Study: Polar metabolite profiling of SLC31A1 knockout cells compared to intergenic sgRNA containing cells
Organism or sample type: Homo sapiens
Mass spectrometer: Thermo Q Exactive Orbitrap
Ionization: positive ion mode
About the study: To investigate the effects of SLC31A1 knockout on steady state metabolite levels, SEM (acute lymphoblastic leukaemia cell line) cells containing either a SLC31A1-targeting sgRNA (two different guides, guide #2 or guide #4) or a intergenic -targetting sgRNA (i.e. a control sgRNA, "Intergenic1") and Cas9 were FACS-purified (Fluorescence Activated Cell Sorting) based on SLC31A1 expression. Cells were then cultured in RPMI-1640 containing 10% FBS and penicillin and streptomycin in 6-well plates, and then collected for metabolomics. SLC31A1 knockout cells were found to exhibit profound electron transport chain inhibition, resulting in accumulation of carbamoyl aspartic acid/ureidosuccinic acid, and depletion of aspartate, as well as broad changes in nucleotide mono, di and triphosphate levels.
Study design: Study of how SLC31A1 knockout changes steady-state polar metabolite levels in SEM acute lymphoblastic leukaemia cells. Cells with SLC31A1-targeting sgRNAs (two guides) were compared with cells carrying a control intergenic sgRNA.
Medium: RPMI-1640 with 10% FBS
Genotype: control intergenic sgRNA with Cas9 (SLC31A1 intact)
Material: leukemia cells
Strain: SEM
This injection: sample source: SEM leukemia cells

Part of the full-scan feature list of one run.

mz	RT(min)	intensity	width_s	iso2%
438.124	10.89	5.4e5	76	-
398.129	10.89	4.8e5	40	-
312.071	10.89	4.6e5	76	-
223.075	10.89	4.0e5	9	-
431.129	10.89	3.1e5	35	-
706.796	10.89	3.0e5	9	-
323.108	10.89	2.9e5	43	-
345.092	10.89	2.8e5	27	-
181.061	10.89	2.8e5	58	-
260.197	10.89	2.8e5	13	-
434.128	10.89	2.7e5	51	-
468.134	10.89	2.6e5	88	-
359.108	10.89	2.5e5	82	-
170.081	10.89	2.4e5	27	-
706.367	10.91	1.2e6	28	-
263.087	10.91	8.8e5	14	-
218.066	10.91	8.4e5	37	-
706.654	10.91	5.0e5	14	-
275.037	10.91	4.0e5	9	-
286.102	10.91	3.0e5	25	-
317.097	10.91	3.0e5	90	-
261.021	10.91	2.8e5	9	-
386.107	10.91	2.8e5	68	-
823.593	10.93	4.7e5	23	-
400.087	10.93	3.2e5	118	-
347.108	10.93	2.7e5	63	-
440.139	10.93	2.5e5	96	-
462.124	10.93	2.2e5	98	-
618.573	10.95	4.1e5	12	-
303.082	10.95	3.9e5	36	-
302.087	10.97	1.3e6	45	-
222.061	10.97	9.7e5	40	-
238.056	10.97	4.3e5	10	-
428.081	10.97	2.3e5	75	-
706.081	10.99	1.8e6	29	-
618.322	10.99	1.0e6	30	-
570.998	10.99	1.0e6	12	-
318.093	10.99	8.5e5	13	-
212.105	10.99	4.3e5	31	-
417.063	10.99	3.3e5	27	-
139.018	10.99	2.6e5	37	-
366.102	11.01	1.1e6	66	-
342.081	11.01	6.6e5	46	-
192.050	11.01	5.9e5	23	-
255.061	11.01	5.6e5	15	-
351.102	11.01	5.1e5	32	-
212.087	11.01	4.2e5	38	-
331.065	11.01	3.0e5	57	-
412.108	11.02	1.0e6	18	-
173.044	11.02	7.9e5	16	-
348.070	11.02	6.4e5	22	-
428.036	11.02	5.8e5	23	-
567.969	11.02	4.1e5	13	-
212.084	11.02	4.1e5	114	-
113.023	11.02	3.1e5	17	-
229.082	11.02	2.3e5	14	-
705.795	11.04	5.3e5	33	-
618.448	11.04	5.1e5	8	-
241.032	11.04	4.2e5	20	-
363.102	11.04	4.2e5	17	-
377.071	11.04	4.0e5	16	-
460.108	11.04	3.0e5	57	-
265.103	11.06	1.6e6	15	-
188.176	11.06	1.4e6	54	-
337.124	11.06	3.9e5	33	-
823.928	11.06	2.4e5	9	-
201.039	11.08	1.3e6	17	-
337.171	11.08	9.2e5	14	-
137.023	11.08	3.1e5	28	-
277.055	11.12	2.0e6	12	-
247.093	11.12	1.2e6	38	-
155.034	11.12	8.5e5	21	-
231.061	11.12	7.5e5	28	-
381.112	11.12	4.6e5	18	-
139.039	11.12	3.8e5	21	-
273.060	11.12	2.4e5	40	-
151.039	11.12	2.2e5	9	-
282.082	11.14	1.6e6	21	-
295.065	11.14	1.5e6	13	-
231.050	11.14	1.4e6	16	-
312.092	11.14	1.2e6	20	-
214.034	11.14	9.2e5	15	-
213.039	11.14	7.8e5	13	-
203.055	11.14	6.6e5	45	-
376.087	11.14	6.5e5	76	-
259.045	11.14	4.2e5	25	-
125.023	11.14	4.1e5	15	-
153.018	11.14	3.8e5	13	-
197.044	11.14	3.3e5	17	-
454.119	11.14	3.0e5	76	-
195.029	11.14	2.9e5	27	-
384.092	11.14	2.7e5	97	-
433.108	11.14	2.6e5	18	-
127.039	11.14	2.4e5	29	-
274.055	11.16	1.8e6	13	-
141.018	11.16	1.7e6	10	-
160.060	11.16	1.7e6	15	-
171.040	11.16	1.4e6	10	-
185.044	11.16	1.2e6	17	-
584.088	11.16	6.6e5	12	-
351.032	11.16	6.4e5	13	-
265.055	11.16	5.7e5	10	-
300.092	11.16	4.3e5	14	-
317.048	11.16	3.9e5	23	-
416.081	11.16	3.8e5	28	-
153.029	11.16	3.7e5	8	-
171.029	11.16	3.6e5	17	-
260.037	11.16	3.4e5	12	-
125.035	11.16	3.0e5	9	-
430.097	11.16	3.0e5	105	-
392.081	11.16	2.8e5	100	-
174.040	11.16	2.4e5	42	-
247.045	11.16	2.3e5	12	-
175.071	11.16	2.2e5	12	-
405.009	11.18	1.6e6	12	-
319.063	11.18	8.8e5	29	-
408.113	11.18	6.9e5	76	-
406.097	11.18	5.4e5	84	-
737.992	11.18	3.7e5	16	-
220.045	11.18	3.2e5	37	-
297.071	11.18	2.2e5	76	-
279.071	11.20	8.3e5	17	-
250.056	11.20	7.9e5	10	-
305.047	11.20	7.9e5	12	-
378.102	11.20	7.5e5	79	-
360.092	11.20	6.8e5	90	-
204.050	11.20	4.4e5	15	-
422.035	11.20	3.7e5	12	-
339.103	11.20	2.4e5	12	-
268.045	11.20	2.3e5	67	-
226.056	11.22	2.0e6	13	-
294.082	11.22	2.0e6	29	-
398.071	11.22	8.8e5	16	-
211.108	11.22	7.3e5	43	-
291.082	11.22	6.8e5	21	-
372.092	11.22	5.7e5	65	-
442.063	11.22	4.8e5	13	-
301.066	11.22	4.1e5	12	-
387.103	11.22	2.8e5	70	-
368.060	11.22	2.2e5	7	-
357.092	11.24	9.0e5	15	-
621.066	11.24	5.0e5	9	-
402.102	11.24	4.4e5	83	-
352.066	11.24	3.3e5	15	-
333.093	11.24	3.2e5	50	-
448.108	11.24	2.7e5	99	-
246.985	11.24	2.6e5	18	-
100.039	11.24	2.2e5	13	-
388.087	11.26	6.0e5	61	-
328.087	11.26	5.1e5	28	-
424.108	11.26	4.5e5	60	-
95.060	11.26	4.4e5	27	-
173.056	11.26	3.0e5	28	-
168.029	11.26	2.4e5	58	-
276.071	11.27	1.1e6	67	-
291.129	11.27	1.1e6	10	-
339.082	11.27	2.6e5	13	-
267.071	11.27	2.4e5	7	-
621.317	11.29	1.6e6	33	-
306.081	11.29	1.3e6	76	-
334.076	11.29	7.9e5	69	-
221.077	11.29	6.2e5	23	-
292.066	11.29	5.7e5	39	-
299.037	11.29	5.3e5	13	-
321.092	11.29	3.7e5	50	-
496.129	11.29	2.2e5	77	-
621.192	11.31	1.2e6	28	-
289.053	11.31	8.4e5	13	-
348.092	11.31	7.8e5	97	-
414.102	11.31	2.8e5	80	-
621.442	11.33	1.6e6	31	-
828.088	11.33	1.2e6	31	-
621.568	11.33	1.1e6	36	-
710.506	11.33	9.8e5	27	-
237.051	11.33	4.3e5	12	-
319.113	11.33	3.5e5	16	-
280.066	11.35	1.1e6	15	-
352.087	11.35	7.5e5	37	-
396.113	11.35	6.9e5	91	-
447.124	11.35	5.8e5	14	-
621.818	11.35	4.6e5	27	-
207.040	11.35	2.9e5	13	-
382.077	11.35	2.5e5	44	-
478.119	11.37	2.4e5	97	-
125.071	11.39	1.2e6	29	-
828.422	11.39	1.1e6	13	-
709.647	11.39	1.1e6	30	-
199.032	11.41	7.1e5	10	-
277.066	11.41	5.4e5	14	-
188.055	11.41	5.1e5	15	-
159.040	11.41	4.5e5	10	-
333.042	11.41	4.4e5	18	-
88.039	11.41	3.8e5	10	-
247.056	11.41	3.6e5	17	-
414.124	11.41	2.5e5	84	-
164.092	11.41	2.2e5	32	-
710.362	11.43	1.5e6	35	-
827.754	11.43	5.3e5	13	-
287.087	11.43	4.2e5	14	-
212.105	11.43	3.5e5	9	-
327.080	11.45	1.3e6	10	-
175.144	11.45	2.7e5	12	-
387.053	11.45	2.5e5	9	-
343.053	11.45	2.4e5	6	-
827.921	11.47	9.7e5	25	-
434.105	11.47	7.7e5	10	-
390.102	11.47	7.1e5	68	-
283.056	11.47	5.5e5	14	-
342.102	11.47	4.1e5	37	-
360.113	11.49	1.7e6	13	10
365.068	11.49	1.7e6	12	-
249.071	11.49	5.1e5	15	-
381.042	11.49	4.6e5	9	-
621.944	11.49	3.1e5	29	-
99.044	11.49	2.8e5	45	-
307.066	11.51	1.4e6	13	-
243.050	11.51	5.7e5	14	-
325.076	11.51	4.5e5	10	-
828.756	11.51	4.1e5	18	-
261.061	11.51	2.5e5	36	-
419.080	11.51	2.2e5	35	-
347.059	11.51	2.2e5	49	-
277.103	11.52	1.5e6	9	-
203.150	11.52	1.3e6	17	-
267.061	11.52	1.2e6	12	-
192.050	11.52	7.3e5	12	-
442.119	11.52	3.1e5	37	-
379.086	11.52	2.4e5	25	-
436.108	11.54	3.6e5	97	-
212.104	11.54	3.2e5	47	-
329.048	11.54	2.8e5	32	-
446.092	11.54	2.3e5	90	-
290.087	11.56	1.5e6	14	-
243.144	11.56	7.5e5	15	-
168.029	11.56	2.4e5	14	-
213.050	11.58	5.7e5	17	-
213.087	11.58	4.1e5	35	-
418.097	11.58	3.9e5	88	-
193.134	11.58	3.5e5	437	-
370.076	11.58	3.1e5	75	-
331.077	11.58	2.6e5	20	-
186.040	11.60	1.3e6	140	-
298.076	11.60	5.3e5	9	-
181.061	11.60	2.9e5	79	-
746.097	11.60	2.2e5	13	-
411.124	11.62	1.1e6	14	-
256.045	11.62	4.6e5	17	-
354.083	11.62	4.4e5	20	-
370.097	11.62	4.2e5	21	-
344.060	11.62	3.8e5	30	-
328.066	11.62	3.4e5	105	-
156.029	11.62	3.2e5	50	-
265.055	11.62	2.9e5	9	-
302.049	11.62	2.7e5	31	-
184.024	11.62	2.7e5	13	-
993.504	11.62	2.2e5	22	-
346.076	11.64	6.2e5	58	-
286.055	11.64	5.7e5	74	-
217.045	11.64	3.0e5	10	-
356.060	11.64	3.0e5	44	-
393.112	11.64	2.6e5	40	-
288.071	11.66	2.2e6	21	-
364.087	11.66	6.3e5	61	-
209.056	11.66	3.0e5	13	-
309.092	11.66	2.9e5	19	-
361.087	11.66	2.6e5	14	-
358.097	11.66	2.4e5	14	-
228.196	11.70	4.7e5	470	-
157.170	11.70	4.4e5	72	-
115.039	11.70	4.0e5	45	-
227.066	11.70	3.3e5	13	-
241.045	11.70	3.2e5	14	-
181.008	11.70	2.6e5	37	-
229.118	11.72	1.3e6	40	-
289.066	11.72	4.6e5	13	-
163.079	11.74	1.7e6	51	-
337.087	11.74	2.7e5	16	-
245.027	11.76	9.4e5	9	-
180.078	11.77	2.2e5	43	-
181.090	11.79	1.7e6	49	-
336.092	11.81	1.7e6	15	-
384.113	11.81	4.4e5	81	-
298.055	11.81	3.0e5	87	-
319.077	11.81	2.8e5	25	-
164.080	11.81	2.6e5	32	-
310.076	11.83	1.7e6	13	-
243.061	11.83	6.8e5	12	-
358.076	11.83	4.5e5	102	-
187.035	11.83	4.0e5	9	-
314.050	11.83	3.9e5	19	-
274.067	11.83	3.5e5	13	-
374.071	11.83	3.0e5	76	-
279.082	11.83	2.5e5	28	-
252.071	11.85	1.8e6	12	-
240.071	11.85	8.8e5	16	-
214.071	11.85	6.9e5	13	-
247.045	11.85	3.9e5	19	-
187.024	11.85	3.3e5	14	-
303.032	11.85	2.2e5	10	-
313.066	11.87	1.6e6	9	-
234.061	11.87	8.2e5	13	-
340.087	11.87	8.0e5	16	-
354.102	11.87	7.8e5	19	-
362.071	11.87	3.4e5	38	-
295.056	11.87	3.0e5	13	-
434.092	11.87	2.7e5	65	-
323.045	11.87	2.2e5	8	-
223.045	11.89	5.3e5	17	-
443.051	11.89	5.2e5	9	-
312.128	11.89	3.3e5	49	-
165.051	11.89	2.3e5	10	-
123.040	11.91	1.7e6	13	17
164.067	11.91	1.1e6	13	-
236.051	11.91	2.8e5	12	-
211.003	11.91	2.5e5	12	-
82.014	11.91	2.4e5	13	-
190.035	11.93	1.2e6	17	-
195.025	11.93	1.2e6	10	-
208.045	11.93	8.7e5	20	-
225.072	11.93	6.6e5	15	-
158.045	11.93	5.9e5	141	-
221.029	11.93	2.6e5	10	-
310.087	11.95	6.2e5	13	-
238.055	11.95	4.6e5	12	-
268.066	11.95	4.3e5	15	-
404.081	11.95	3.0e5	86	-
318.045	11.95	2.9e5	17	-
303.071	11.95	2.8e5	19	-
375.055	11.95	2.6e5	30	-
173.044	11.95	2.3e5	17	-
277.103	11.95	2.2e5	20	-
619.165	11.97	9.1e5	13	-
212.106	11.97	4.1e5	162	-
307.077	11.99	7.9e5	13	-
147.029	12.03	9.4e5	14	-
160.076	12.03	4.0e5	71	-
197.092	12.04	1.0e6	49	-
129.018	12.04	4.4e5	10	-
207.050	12.04	4.4e5	9	-
161.044	12.04	4.3e5	9	-
89.023	12.04	2.8e5	12	-
198.040	12.06	6.0e5	15	-
375.102	12.06	4.8e5	15	-
241.118	12.06	3.9e5	48	-
229.032	12.06	3.5e5	9	-
240.142	12.06	3.4e5	408	-
85.028	12.06	2.5e5	9	-
189.039	12.06	2.4e5	13	-
484.975	12.08	2.2e6	13	-
216.050	12.08	2.1e6	15	-
502.002	12.08	1.1e6	12	-
330.081	12.08	9.4e5	22	-
506.942	12.08	3.1e5	12	-
506.958	12.08	2.2e5	16	-
290.050	12.10	8.9e5	24	-
230.990	12.10	5.0e5	12	-
320.061	12.10	3.6e5	39	-
547.972	12.10	2.8e5	14	-
218.102	12.10	2.2e5	28	-
261.072	12.12	4.2e5	13	-
394.097	12.14	5.4e5	97	-
263.087	12.14	4.1e5	13	-
444.031	12.14	3.3e5	16	-
245.076	12.14	2.6e5	15	-
321.092	12.14	2.3e5	16	-
324.092	12.18	1.6e6	14	-
383.217	12.18	2.7e5	266	-
243.011	12.18	2.4e5	9	-
294.081	12.20	1.8e6	13	-
322.076	12.20	1.4e6	14	-
382.097	12.22	4.5e5	76	-
201.039	12.22	2.7e5	17	-
271.045	12.24	3.5e5	15	-
171.029	12.26	4.1e5	15	-
212.085	12.28	3.9e5	133	-
241.045	12.28	2.2e5	21	-
240.071	12.32	1.7e6	12	-
205.034	12.32	1.2e6	13	-
139.018	12.32	3.1e5	24	-
223.045	12.32	2.9e5	12	-
189.160	12.34	9.9e5	15	-
206.066	12.34	6.1e5	12	-
269.061	12.34	2.2e5	12	-
261.000	12.35	4.5e5	10	-
313.175	12.35	2.9e5	398	-
483.991	12.37	1.3e6	14	-
368.081	12.39	2.8e5	64	-
505.959	12.41	2.5e5	14	-
350.071	12.43	4.1e5	19	-
212.087	12.43	3.4e5	115	-
369.249	12.43	2.8e5	21	-
185.092	12.45	2.0e6	41	-
331.076	12.45	4.7e5	13	-
301.066	12.51	7.2e5	12	-
377.069	12.51	3.1e5	30	-
332.061	12.53	3.5e5	29	-
347.058	12.53	2.3e5	26	-
247.045	12.55	4.2e5	12	-
273.021	12.55	3.0e5	17	-
156.085	12.55	2.8e5	41	-
